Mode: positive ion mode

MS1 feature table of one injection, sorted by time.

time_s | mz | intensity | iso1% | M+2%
393 | 406.273 | 1.1e4 | 22 | -
393 | 508.303 | 3.4e3 | - | -
393 | 371.099 | 3.1e3 | - | -
393 | 355.069 | 3.1e3 | 35 | -
394 | 411.094 | 1.0e4 | 35 | 24
394 | 399.176 | 4.8e3 | - | -
394 | 546.281 | 4.5e3 | - | -
394 | 282.907 | 2.7e3 | - | -
394 | 361.234 | 1.8e4 | - | -
394 | 281.662 | 2.9e3 | - | -
394 | 574.315 | 2.4e3 | - | -
394 | 167.549 | 2.8e3 | - | -
395 | 313.274 | 2.3e3 | - | -
395 | 342.336 | 1.0e4 | 21 | -
395 | 319.224 | 7.4e3 | 20 | -
395 | 427.305 | 4.8e3 | - | -
396 | 279.233 | 9.2e3 | - | -
396 | 362.237 | 4.0e3 | - | -
396 | 413.264 | 2.5e3 | - | -
396 | 167.012 | 9.9e3 | - | -
396 | 453.375 | 5.5e3 | 21 | -
396 | 272.933 | 4.7e3 | - | -
396 | 169.046 | 3.0e3 | - | -
396 | 301.076 | 3.8e3 | - | -
396 | 326.379 | 2.8e3 | 26 | -
396 | 126.989 | 2.8e3 | - | -
396 | 261.130 | 2.4e3 | - | -
397 | 184.003 | 6.6e3 | - | -
397 | 231.907 | 3.3e3 | - | -
397 | 160.988 | 3.1e3 | - | -
397 | 824.535 | 2.9e3 | 47 | -
397 | 501.229 | 2.4e3 | - | -
397 | 142.978 | 1.6e4 | - | -
397 | 143.997 | 1.6e4 | - | -
397 | 255.945 | 8.7e3 | - | -
397 | 459.220 | 7.0e3 | - | -
397 | 528.305 | 3.5e3 | - | -
397 | 282.903 | 3.1e3 | - | -
398 | 486.296 | 9.9e3 | - | -
398 | 898.608 | 2.4e3 | 47 | -
398 | 273.663 | 7.2e3 | 31 | -
398 | 780.517 | 5.3e3 | - | -
398 | 530.359 | 5.1e3 | 25 | -
398 | 354.283 | 2.7e3 | - | -
399 | 293.663 | 2.0e4 | 30 | -
399 | 570.353 | 1.8e4 | 27 | -
399 | 440.410 | 1.2e4 | 30 | -
399 | 414.357 | 9.1e3 | 27 | -
399 | 632.325 | 5.5e3 | 30 | -
399 | 282.907 | 2.9e3 | - | -
399 | 335.642 | 2.8e3 | 38 | -
399 | 487.300 | 2.8e3 | - | -
399 | 490.289 | 1.7e4 | 23 | -
399 | 854.578 | 4.4e3 | - | -
399 | 552.260 | 2.5e3 | - | -
399 | 262.637 | 2.5e3 | - | -
399 | 253.633 | 1.1e4 | 25 | -
399 | 128.019 | 7.6e3 | - | -
399 | 463.212 | 4.7e3 | - | -
399 | 231.910 | 2.7e3 | - | -
400 | 450.295 | 1.5e4 | 20 | -
400 | 810.556 | 8.1e3 | 37 | 18
400 | 341.265 | 2.7e3 | - | -
400 | 374.363 | 2.6e3 | - | -
400 | 354.289 | 2.6e3 | - | -
400 | 239.969 | 5.9e3 | - | -
400 | 82.015 | 2.8e3 | - | -
400 | 736.482 | 6.7e3 | 40 | -
400 | 283.661 | 4.8e3 | - | -
400 | 126.989 | 3.0e3 | - | -
400 | 82.018 | 2.8e3 | - | -
400 | 492.345 | 2.8e3 | - | -
401 | 766.531 | 1.3e4 | 43 | 11
401 | 594.307 | 1.0e4 | 28 | -
401 | 510.585 | 7.3e3 | - | -
401 | 309.280 | 6.8e3 | 22 | -
401 | 229.142 | 3.1e3 | - | -
401 | 316.631 | 4.5e3 | - | -
401 | 261.130 | 2.5e3 | - | -
401 | 771.482 | 2.4e3 | 43 | -
401 | 395.281 | 2.4e3 | - | -
401 | 611.297 | 3.3e3 | 34 | -
402 | 394.351 | 5.3e3 | - | -
402 | 343.225 | 8.6e3 | 19 | -
402 | 692.457 | 6.0e3 | 37 | 13
402 | 389.220 | 3.5e3 | - | -
402 | 345.195 | 2.6e3 | - | -
403 | 372.277 | 9.5e3 | - | -
403 | 366.321 | 3.6e3 | - | -
403 | 311.278 | 3.5e3 | - | -
403 | 267.250 | 2.9e3 | - | -
403 | 727.462 | 2.7e3 | 40 | -
403 | 251.237 | 1.8e4 | 18 | -
403 | 284.226 | 1.6e4 | 10 | -
403 | 151.096 | 8.9e3 | - | -
403 | 297.242 | 1.1e4 | 17 | -
403 | 335.191 | 9.1e3 | 15 | -
403 | 360.362 | 4.2e3 | 29 | -
403 | 177.108 | 3.1e3 | - | -
403 | 399.256 | 2.5e3 | - | -
403 | 403.175 | 2.4e3 | - | -
404 | 228.233 | 8.9e3 | - | -
404 | 353.199 | 7.3e3 | - | -
404 | 360.237 | 5.2e3 | - | -
404 | 683.431 | 3.6e3 | 40 | -
404 | 465.148 | 2.3e3 | - | -
404 | 150.102 | 2.3e3 | - | -
404 | 376.216 | 1.4e4 | 20 | -
404 | 188.614 | 8.4e3 | 34 | -
404 | 261.223 | 6.9e3 | - | -
404 | 394.188 | 4.4e3 | - | -
404 | 594.377 | 3.1e3 | - | -
404 | 197.618 | 5.2e3 | - | -
404 | 233.227 | 4.1e3 | 21 | -
404 | 538.342 | 3.1e3 | - | -
404 | 110.009 | 8.5e3 | - | -
404 | 648.432 | 5.4e3 | 37 | -
404 | 165.987 | 5.4e3 | - | -
404 | 609.343 | 2.9e3 | - | -
404 | 243.213 | 2.5e3 | - | -
405 | 452.314 | 1.3e4 | 24 | -
405 | 639.406 | 4.8e3 | 36 | -
405 | 217.107 | 4.7e3 | - | -
405 | 426.358 | 4.3e3 | - | -
405 | 231.907 | 3.2e3 | - | -
405 | 82.015 | 2.8e3 | - | -
406 | 595.380 | 6.1e3 | 29 | -
406 | 256.954 | 2.4e3 | - | -
406 | 239.966 | 6.1e3 | 22 | -
406 | 604.408 | 4.5e3 | - | -
407 | 301.216 | 2.4e3 | - | -
407 | 551.354 | 6.4e3 | 31 | -
408 | 134.117 | 6.5e3 | - | -
408 | 677.337 | 4.8e3 | 40 | -
408 | 349.273 | 3.6e3 | - | -
408 | 516.306 | 3.4e3 | 24 | -
408 | 262.123 | 3.3e3 | 23 | -
408 | 532.274 | 2.3e3 | - | -
408 | 313.275 | 9.1e3 | 24 | -
408 | 125.087 | 4.3e3 | - | -
408 | 261.130 | 2.6e3 | - | -
408 | 507.329 | 9.2e3 | 29 | -
408 | 523.235 | 6.7e3 | - | -
408 | 490.330 | 6.5e3 | 23 | -
408 | 266.641 | 2.8e3 | - | -
408 | 226.160 | 2.3e3 | - | -
409 | 502.374 | 1.5e4 | 26 | -
409 | 441.329 | 4.8e3 | - | -
409 | 229.142 | 3.1e3 | - | -
409 | 534.390 | 2.6e3 | - | -
409 | 124.958 | 2.3e3 | - | -
409 | 537.368 | 1.1e4 | - | -
409 | 287.666 | 6.2e3 | 40 | -
409 | 560.381 | 4.3e3 | 30 | -
409 | 784.589 | 3.3e3 | - | -
409 | 538.346 | 2.7e3 | - | -
409 | 265.253 | 2.6e3 | - | -
409 | 463.302 | 9.0e3 | - | -
409 | 409.377 | 8.4e3 | 26 | -
409 | 458.348 | 7.5e3 | 24 | -
409 | 558.352 | 5.7e3 | - | -
409 | 232.927 | 4.5e3 | - | -
410 | 185.116 | 3.7e3 | - | -
410 | 419.275 | 9.5e3 | 23 | -
410 | 217.107 | 4.4e3 | - | -
410 | 282.907 | 3.2e3 | - | -
410 | 375.249 | 7.2e3 | 17 | -
410 | 273.921 | 3.0e3 | - | -
411 | 452.314 | 1.9e4 | 23 | -
411 | 115.964 | 4.4e3 | - | -
411 | 472.400 | 6.8e3 | 26 | -
411 | 343.290 | 3.4e3 | - | -
411 | 516.355 | 3.1e3 | 34 | -
411 | 669.415 | 2.8e3 | - | -
411 | 625.176 | 2.5e3 | 59 | 64
411 | 360.362 | 1.5e4 | 23 | -
411 | 346.268 | 3.8e3 | 28 | -
412 | 471.315 | 7.1e3 | - | -
412 | 574.389 | 4.5e3 | 35 | -
412 | 324.290 | 3.8e3 | - | -
412 | 383.279 | 2.9e3 | - | -
412 | 331.262 | 4.1e3 | - | -
413 | 518.256 | 1.5e4 | 27 | -
413 | 428.584 | 1.3e4 | - | -
413 | 477.231 | 7.6e3 | - | -
413 | 308.294 | 7.2e3 | 25 | -
413 | 480.530 | 6.8e3 | - | -
413 | 475.214 | 6.6e3 | 23 | -
413 | 564.262 | 4.2e3 | - | -
413 | 269.647 | 2.7e3 | - | -
413 | 259.631 | 1.6e4 | 26 | -
413 | 462.297 | 1.3e4 | - | -
413 | 538.240 | 4.8e3 | 30 | 40
413 | 500.289 | 3.4e3 | 61 | -
413 | 536.229 | 3.3e3 | - | -
413 | 459.248 | 3.0e3 | - | -
413 | 258.130 | 3.0e3 | - | -
413 | 310.309 | 2.5e3 | - | -
413 | 588.259 | 2.4e3 | - | -
413 | 810.594 | 2.4e3 | 37 | -
413 | 520.271 | 1.7e4 | - | -
413 | 566.274 | 5.0e3 | 31 | -
413 | 268.636 | 4.7e3 | - | -
413 | 482.551 | 3.9e3 | - | -
413 | 260.133 | 3.9e3 | - | -
413 | 722.517 | 3.8e3 | - | -
413 | 369.124 | 2.6e3 | - | -
413 | 310.313 | 2.5e3 | - | -
413 | 435.394 | 2.3e3 | - | -
414 | 666.439 | 2.5e3 | - | -
414 | 631.328 | 4.1e3 | - | -
414 | 440.374 | 2.4e3 | - | -
414 | 565.249 | 2.4e3 | - | -
414 | 522.355 | 1.7e4 | 22 | -
414 | 562.327 | 6.3e3 | 29 | -
414 | 544.339 | 4.6e3 | - | -
414 | 421.294 | 2.9e3 | - | -
414 | 440.369 | 2.4e3 | - | -
414 | 280.653 | 2.4e3 | - | -
415 | 524.607 | 1.4e4 | - | -
415 | 282.164 | 1.0e4 | - | -
415 | 184.073 | 8.0e3 | - | -
415 | 487.280 | 3.3e3 | - | -
415 | 592.345 | 2.5e3 | - | -
415 | 608.324 | 1.3e4 | 32 | 7
415 | 323.639 | 5.4e3 | 38 | -
415 | 476.374 | 3.7e3 | 35 | -
415 | 506.363 | 3.6e3 | - | -
415 | 364.254 | 2.9e3 | - | -
415 | 490.331 | 3.0e3 | - | -
416 | 69.994 | 2.4e3 | - | -
416 | 184.985 | 6.4e3 | - | -
416 | 229.142 | 3.3e3 | - | -
417 | 312.363 | 6.0e3 | - | -
417 | 354.285 | 3.1e3 | - | -
417 | 186.981 | 2.9e3 | - | -
417 | 125.087 | 4.9e3 | - | -
417 | 413.272 | 4.1e3 | - | -
418 | 478.327 | 4.9e3 | 26 | -
418 | 372.276 | 2.5e3 | - | -
418 | 526.314 | 4.2e3 | - | -
418 | 400.379 | 4.2e3 | 28 | -
418 | 272.933 | 3.7e3 | - | -
418 | 784.587 | 3.7e3 | - | -
418 | 266.935 | 2.5e3 | - | -
418 | 167.985 | 2.3e3 | - | -
418 | 124.962 | 2.3e3 | - | -
418 | 225.911 | 6.5e3 | 17 | -
418 | 309.204 | 5.4e3 | 20 | -
418 | 217.104 | 5.2e3 | - | -
418 | 625.392 | 4.4e3 | 34 | -
418 | 627.533 | 4.3e3 | - | -
418 | 450.290 | 3.5e3 | - | -
418 | 337.104 | 3.1e3 | - | -
418 | 669.422 | 2.9e3 | - | -
418 | 231.910 | 2.5e3 | - | -
419 | 297.240 | 3.7e3 | - | -
419 | 149.081 | 3.5e3 | - | -
419 | 437.196 | 3.0e3 | - | -
419 | 282.907 | 2.6e3 | - | -
419 | 343.287 | 4.2e3 | - | -
419 | 574.387 | 3.5e3 | 30 | -
419 | 762.597 | 2.6e3 | - | -
419 | 201.975 | 2.5e3 | - | -
419 | 148.088 | 2.3e3 | - | -
419 | 365.304 | 2.9e3 | - | -
420 | 508.340 | 2.0e4 | 23 | 4
420 | 528.306 | 3.7e3 | 27 | -
420 | 530.322 | 3.2e3 | - | -
420 | 229.142 | 3.1e3 | - | -
420 | 124.958 | 2.4e3 | - | -
420 | 367.321 | 9.4e3 | 24 | -
420 | 285.241 | 4.6e3 | - | -
420 | 387.207 | 2.6e3 | - | -
420 | 448.289 | 4.9e3 | - | -
420 | 294.671 | 3.5e3 | - | -
421 | 198.942 | 1.2e4 | - | -
421 | 280.099 | 8.2e3 | - | -
421 | 151.035 | 6.1e3 | - | -
421 | 588.259 | 8.2e3 | - | -
421 | 867.542 | 6.6e3 | 46 | -
421 | 804.550 | 5.6e3 | - | -
421 | 832.578 | 5.3e3 | 43 | -
421 | 778.534 | 4.9e3 | 34 | -
421 | 802.534 | 4.9e3 | - | -
421 | 854.562 | 4.2e3 | 44 | -
421 | 828.544 | 3.7e3 | - | -
421 | 807.569 | 3.4e3 | - | -
421 | 589.177 | 3.2e3 | - | -
421 | 622.198 | 3.1e3 | - | -
421 | 650.224 | 3.1e3 | - | -
421 | 893.560 | 3.0e3 | - | -
421 | 411.767 | 2.9e3 | - | -
421 | 403.234 | 2.6e3 | - | -
421 | 741.528 | 2.5e3 | - | -
421 | 798.540 | 2.3e3 | - | -
421 | 529.254 | 7.8e3 | 49 | -
421 | 512.283 | 7.6e3 | 69 | -
421 | 583.268 | 7.1e3 | 26 | -
421 | 302.614 | 7.1e3 | 34 | -
421 | 579.270 | 5.3e3 | - | -
421 | 577.246 | 3.7e3 | - | -
421 | 620.196 | 3.5e3 | - | -
421 | 459.220 | 3.4e3 | - | -
421 | 605.244 | 3.3e3 | - | -
421 | 281.151 | 3.3e3 | - | -
421 | 367.181 | 3.0e3 | - | -
421 | 311.606 | 3.0e3 | - | -
421 | 611.921 | 2.9e3 | 64 | -
421 | 495.237 | 2.8e3 | - | -
421 | 744.587 | 2.7e3 | - | -
421 | 445.331 | 2.4e3 | - | -
422 | 985.612 | 1.7e4 | 55 | 23
422 | 518.256 | 1.5e4 | 18 | -
422 | 273.166 | 1.3e4 | - | -
422 | 500.244 | 9.5e3 | - | -
422 | 520.774 | 9.2e3 | - | -
422 | 421.271 | 8.3e3 | 23 | -
422 | 760.931 | 7.8e3 | 88 | -
422 | 271.980 | 5.0e3 | - | -
422 | 252.649 | 4.4e3 | 42 | -
422 | 958.551 | 3.7e3 | - | -
422 | 940.532 | 3.7e3 | - | -
422 | 443.251 | 3.6e3 | - | -
422 | 752.937 | 2.9e3 | 92 | -
422 | 464.531 | 1.6e4 | - | -
422 | 493.812 | 9.1e3 | 73 | -
422 | 530.254 | 4.9e3 | 36 | -
422 | 958.538 | 3.6e3 | - | -
422 | 484.053 | 2.7e3 | - | -
422 | 262.153 | 2.5e3 | - | -
422 | 483.945 | 1.4e4 | - | -
422 | 290.139 | 8.0e3 | - | -
422 | 773.963 | 3.3e3 | 89 | -
422 | 273.670 | 7.5e3 | - | -
422 | 781.951 | 7.2e3 | 83 | -
422 | 762.586 | 4.0e3 | - | -
423 | 531.308 | 1.3e4 | 56 | -
423 | 541.294 | 1.1e4 | 53 | -
423 | 500.799 | 5.5e3 | - | -
423 | 534.305 | 2.5e3 | - | -
423 | 177.958 | 4.2e3 | - | -
423 | 491.793 | 4.2e3 | 60 | -
423 | 532.807 | 3.1e3 | - | -
423 | 184.073 | 1.4e4 | - | -
423 | 528.918 | 8.6e3 | - | -
423 | 533.303 | 8.1e3 | 39 | -
423 | 794.990 | 6.6e3 | 76 | -
423 | 839.523 | 4.3e3 | 95 | -
423 | 274.175 | 3.6e3 | - | -
423 | 762.598 | 3.3e3 | - | -
423 | 787.001 | 2.7e3 | 62 | -
423 | 159.947 | 2.4e3 | - | -
424 | 282.673 | 1.8e4 | 31 | -
424 | 294.188 | 1.1e4 | 40 | -
424 | 311.163 | 7.7e3 | 34 | -
424 | 291.645 | 5.4e3 | 25 | -
424 | 283.661 | 5.3e3 | - | -
424 | 312.162 | 3.8e3 | 30 | -
424 | 797.034 | 3.6e3 | 88 | -
424 | 274.171 | 3.5e3 | - | -
424 | 272.659 | 3.4e3 | - | -
424 | 510.771 | 3.1e3 | 46 | -
424 | 669.415 | 2.8e3 | - | -
424 | 619.293 | 2.7e3 | - | -
424 | 314.031 | 2.7e3 | - | -
424 | 550.785 | 2.5e3 | - | -
424 | 805.024 | 1.5e4 | 90 | -
424 | 552.330 | 1.4e4 | 43 | -
424 | 535.857 | 1.3e4 | 35 | -
424 | 535.360 | 1.2e4 | 38 | -
424 | 592.346 | 1.1e4 | 37 | 20
424 | 808.028 | 8.1e3 | 66 | -
424 | 370.366 | 7.2e3 | 21 | -
424 | 630.304 | 5.0e3 | - | -
424 | 375.217 | 4.2e3 | 56 | -
424 | 847.506 | 2.8e3 | 102 | -
424 | 388.203 | 2.8e3 | 43 | -
424 | 240.102 | 2.6e3 | - | -
424 | 831.030 | 2.5e3 | 106 | -
424 | 299.653 | 2.5e3 | - | -
424 | 572.302 | 2.5e3 | 76 | -
424 | 324.638 | 2.4e3 | - | -
424 | 646.278 | 1.4e4 | 45 | 20
424 | 554.334 | 1.0e4 | 59 | -
424 | 626.301 | 9.4e3 | 24 | 32
424 | 303.193 | 6.7e3 | 47 | -
424 | 315.650 | 6.0e3 | 43 | -
424 | 585.831 | 3.8e3 | 50 | -
424 | 600.402 | 3.7e3 | 32 | -
424 | 340.292 | 3.0e3 | - | -
424 | 580.288 | 2.9e3 | - | -
424 | 571.303 | 2.8e3 | 67 | -
424 | 451.371 | 2.4e3 | - | -
425 | 625.313 | 1.5e4 | - | -
425 | 735.421 | 4.5e3 | 44 | -
425 | 593.817 | 3.1e3 | - | -
425 | 323.638 | 1.4e4 | 33 | -
425 | 614.337 | 7.8e3 | 28 | -
425 | 442.389 | 7.1e3 | 26 | -
